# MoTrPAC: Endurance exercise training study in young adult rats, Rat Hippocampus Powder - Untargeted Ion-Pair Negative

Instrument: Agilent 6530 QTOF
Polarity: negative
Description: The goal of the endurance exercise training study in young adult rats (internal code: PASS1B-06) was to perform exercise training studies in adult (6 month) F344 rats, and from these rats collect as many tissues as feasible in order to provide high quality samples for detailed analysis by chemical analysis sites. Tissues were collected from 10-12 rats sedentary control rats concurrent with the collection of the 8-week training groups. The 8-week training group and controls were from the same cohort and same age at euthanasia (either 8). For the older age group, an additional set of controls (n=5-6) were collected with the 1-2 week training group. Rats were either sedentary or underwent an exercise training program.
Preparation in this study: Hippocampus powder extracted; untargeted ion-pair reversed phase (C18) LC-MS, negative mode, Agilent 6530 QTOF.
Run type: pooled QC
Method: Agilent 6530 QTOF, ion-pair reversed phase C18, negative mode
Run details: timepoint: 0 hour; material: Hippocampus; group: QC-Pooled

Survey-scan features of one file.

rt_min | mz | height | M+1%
17.31 | 778.583 | 1.2e3 | -
17.31 | 826.594 | 1.1e3 | -
17.31 | 894.633 | 1.1e3 | -
17.33 | 863.489 | 3.2e3 | -
17.33 | 878.518 | 2.7e3 | -
17.33 | 707.560 | 1.4e3 | -
17.35 | 850.534 | 1.6e3 | -
17.35 | 861.565 | 1.5e3 | 78
17.35 | 860.553 | 1.3e3 | -
17.36 | 1076.530 | 2.6e3 | 68
17.36 | 545.281 | 1.0e3 | -
17.38 | 958.621 | 2.0e3 | -
17.38 | 734.620 | 1.9e3 | -
17.38 | 915.587 | 1.4e3 | -
17.38 | 851.553 | 1.3e3 | -
17.38 | 960.612 | 1.3e3 | 83
17.38 | 838.614 | 1.1e3 | -
17.40 | 413.328 | 3.8e3 | -
17.40 | 427.322 | 2.9e3 | 40
17.40 | 796.553 | 2.6e3 | -
17.40 | 840.493 | 2.5e3 | -
17.40 | 768.523 | 1.9e3 | -
17.40 | 802.615 | 1.8e3 | -
17.40 | 839.570 | 1.3e3 | -
17.41 | 387.026 | 1.4e3 | -
17.41 | 962.537 | 1.3e3 | -
17.41 | 836.527 | 1.3e3 | -
17.41 | 749.611 | 1.2e3 | -
17.43 | 898.605 | 1.3e3 | -
17.45 | 959.623 | 1.2e3 | -
17.45 | 879.517 | 1.2e3 | -
17.46 | 848.573 | 1.5e3 | -
